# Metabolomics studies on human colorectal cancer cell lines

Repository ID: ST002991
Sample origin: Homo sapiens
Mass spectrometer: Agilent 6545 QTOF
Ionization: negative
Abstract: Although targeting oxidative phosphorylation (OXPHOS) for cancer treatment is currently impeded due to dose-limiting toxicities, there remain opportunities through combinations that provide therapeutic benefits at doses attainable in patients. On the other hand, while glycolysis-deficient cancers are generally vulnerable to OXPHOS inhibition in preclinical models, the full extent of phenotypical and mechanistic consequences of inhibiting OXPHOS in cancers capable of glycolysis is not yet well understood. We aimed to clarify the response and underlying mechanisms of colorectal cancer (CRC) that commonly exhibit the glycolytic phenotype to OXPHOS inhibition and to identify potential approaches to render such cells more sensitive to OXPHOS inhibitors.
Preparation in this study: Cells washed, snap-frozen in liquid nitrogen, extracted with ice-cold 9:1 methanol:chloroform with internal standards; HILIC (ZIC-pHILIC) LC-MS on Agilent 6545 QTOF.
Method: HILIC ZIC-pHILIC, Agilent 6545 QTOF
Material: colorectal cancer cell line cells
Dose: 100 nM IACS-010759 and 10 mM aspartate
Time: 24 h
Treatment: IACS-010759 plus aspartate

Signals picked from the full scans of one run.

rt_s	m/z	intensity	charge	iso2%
198	811.530	1.0e4	-	-
198	473.398	9.5e3	1	-
198	873.607	9.3e3	-	-
198	421.225	4.8e3	-	-
198	734.508	4.4e3	-	-
198	797.533	3.4e3	-	-
198	580.510	2.5e3	-	-
198	645.595	2.5e3	-	-
198	698.503	6.8e3	-	-
198	671.463	4.9e3	-	-
198	754.564	4.8e3	-	-
198	395.243	4.5e3	-	-
198	533.386	4.1e3	1	-
198	890.674	3.5e3	1	-
198	383.351	2.9e3	-	-
198	395.266	2.7e3	-	-
198	647.462	2.5e3	-	-
198	533.412	2.3e3	-	-
198	395.387	2.2e3	-	-
198	703.527	2.1e3	-	-
198	328.255	2.1e3	-	-
199	659.508	1.0e4	-	-
199	634.611	8.1e3	1	-
199	856.599	5.9e3	-	-
199	853.574	4.3e3	-	-
199	713.993	4.0e3	-	-
199	282.271	3.9e3	-	-
199	758.498	3.8e3	-	-
199	644.596	3.6e3	-	-
199	618.579	3.6e3	-	-
199	522.516	3.3e3	-	-
199	592.579	3.3e3	-	-
199	667.640	3.2e3	-	-
199	709.607	2.7e3	-	-
199	663.643	2.4e3	-	-
199	732.493	2.2e3	-	-
200	740.525	9.9e3	-	-
200	253.216	9.9e3	1	-
200	841.539	8.7e3	-	-
200	828.575	7.4e3	1	-
200	285.221	5.2e3	-	-
200	419.254	4.7e3	-	-
200	253.235	4.6e3	-	-
200	591.581	4.6e3	-	-
200	522.486	4.5e3	-	-
200	370.276	4.4e3	-	-
200	622.609	4.3e3	-	-
200	753.552	4.3e3	-	-
200	824.560	3.7e3	1	-
200	882.609	3.6e3	-	-
200	685.504	3.1e3	-	-
200	675.636	2.9e3	-	-
200	340.225	2.5e3	-	-
200	66.020	2.4e3	-	-
200	738.509	1.0e4	1	-
200	770.566	9.3e3	1	-
200	539.522	7.3e3	-	-
200	854.586	7.0e3	1	-
200	672.490	5.9e3	-	-
200	877.621	5.6e3	-	-
200	702.530	5.4e3	-	-
200	508.471	4.9e3	1	-
200	495.244	4.6e3	-	-
200	195.005	4.4e3	-	-
200	782.643	4.0e3	-	-
200	686.507	3.8e3	-	-
200	495.268	2.6e3	-	-
200	530.491	2.5e3	-	-
201	823.580	7.9e3	-	-
201	534.488	7.7e3	-	-
201	826.557	5.9e3	-	-
201	664.622	5.2e3	-	-
201	660.511	5.2e3	-	-
201	632.627	4.3e3	-	-
201	561.503	3.9e3	-	-
201	902.640	3.6e3	-	-
201	632.594	3.6e3	-	-
201	662.640	3.5e3	-	-
201	718.523	3.4e3	-	-
201	920.603	3.3e3	1	-
201	421.251	3.3e3	-	-
201	757.581	3.2e3	-	-
201	651.641	3.2e3	-	-
201	798.535	3.0e3	-	-
201	660.625	2.8e3	-	-
201	618.608	2.5e3	-	-
201	183.012	2.4e3	-	-
201	645.477	2.4e3	-	-
201	554.513	2.3e3	-	-
202	725.519	9.4e3	-	-
202	830.590	9.4e3	1	-
202	852.573	8.1e3	-	-
202	621.600	7.0e3	-	-
202	824.657	6.3e3	-	-
202	796.558	6.1e3	-	-
202	858.614	5.6e3	-	-
202	339.325	3.9e3	-	-
202	676.656	3.6e3	-	-
202	645.452	3.5e3	-	-
202	755.568	3.4e3	-	-
202	256.254	3.3e3	-	-
202	784.620	2.8e3	-	-
202	636.618	2.8e3	-	-
202	904.649	2.6e3	-	-
202	645.601	2.4e3	-	-
202	879.629	2.0e3	-	-
202	339.222	9.1e3	-	-
202	780.563	9.1e3	1	-
202	736.515	7.1e3	1	-
202	265.166	5.9e3	-	-
202	473.422	4.5e3	-	-
202	812.659	4.5e3	-	-
202	801.560	4.0e3	-	-
202	851.556	3.9e3	-	-
202	367.357	2.8e3	-	-
202	508.497	2.6e3	-	-
203	770.597	6.3e3	-	-
203	674.631	5.9e3	-	-
203	713.491	5.6e3	-	-
203	634.641	5.2e3	1	-
203	712.521	5.0e3	-	-
203	851.590	4.3e3	-	-
203	810.673	3.7e3	-	-
203	534.557	3.7e3	-	-
203	827.560	3.4e3	-	-
203	337.326	3.1e3	-	-
203	638.606	2.7e3	-	-
203	591.610	2.6e3	-	-
204	729.557	7.2e3	-	-
204	876.670	7.1e3	-	-
204	730.547	6.4e3	-	-
204	741.532	5.1e3	-	-
204	305.247	4.9e3	-	-
204	303.252	4.1e3	-	-
204	713.528	4.1e3	-	-
204	697.483	3.5e3	-	-
204	825.661	3.4e3	-	-
204	550.516	2.7e3	-	-
204	692.638	2.0e3	-	-
204	717.555	6.9e3	-	-
204	666.637	6.9e3	-	-
204	756.579	6.1e3	-	-
204	555.271	4.9e3	-	-
204	112.986	4.6e3	-	-
204	758.561	4.1e3	-	-
204	800.652	3.9e3	-	-
204	758.593	3.0e3	-	-
204	687.521	2.8e3	-	-
204	732.550	2.6e3	-	-
204	744.982	2.4e3	-	-
205	465.327	1.0e4	-	-
205	194.988	9.1e3	-	-
205	303.232	8.3e3	1	-
205	699.551	6.8e3	-	-
205	808.551	6.4e3	-	-
205	309.279	6.2e3	-	-
205	851.603	4.2e3	-	-
205	824.567	3.5e3	-	-
205	326.208	3.0e3	-	-
205	305.268	2.4e3	-	-
205	666.447	2.3e3	-	-
206	717.521	1.0e4	-	-
206	650.638	8.0e3	-	-
206	421.231	4.5e3	-	-
206	144.992	3.4e3	-	-
206	731.543	3.0e3	-	-
206	688.520	2.6e3	-	-
206	353.211	2.3e3	-	-
206	902.673	2.2e3	-	-
206	647.465	2.0e3	-	-
206	315.136	7.8e3	-	-
206	327.253	6.8e3	-	-
206	329.247	5.3e3	-	-
206	361.258	5.3e3	-	-
206	858.552	4.9e3	-	-
206	882.546	4.5e3	-	-
206	688.488	3.6e3	-	-
206	309.300	3.2e3	-	-
206	759.546	2.6e3	-	-
206	301.236	2.4e3	-	-
206	901.618	2.4e3	-	-
206	269.247	2.4e3	-	-
207	798.641	7.9e3	1	-
207	282.251	7.1e3	-	-
207	297.172	6.0e3	-	-
207	429.354	5.1e3	-	-
207	713.508	4.3e3	-	-
207	328.235	4.2e3	-	-
207	370.279	4.0e3	-	-
207	356.261	2.5e3	-	-
207	509.286	2.5e3	-	-
208	297.153	1.0e4	-	-
208	623.179	5.4e3	-	-
208	131.008	4.7e3	-	-
208	711.622	4.3e3	1	-
208	811.678	2.3e3	-	-
208	875.670	9.4e3	-	-
208	130.993	8.5e3	-	-
208	827.677	7.1e3	1	-
208	758.571	4.4e3	-	-
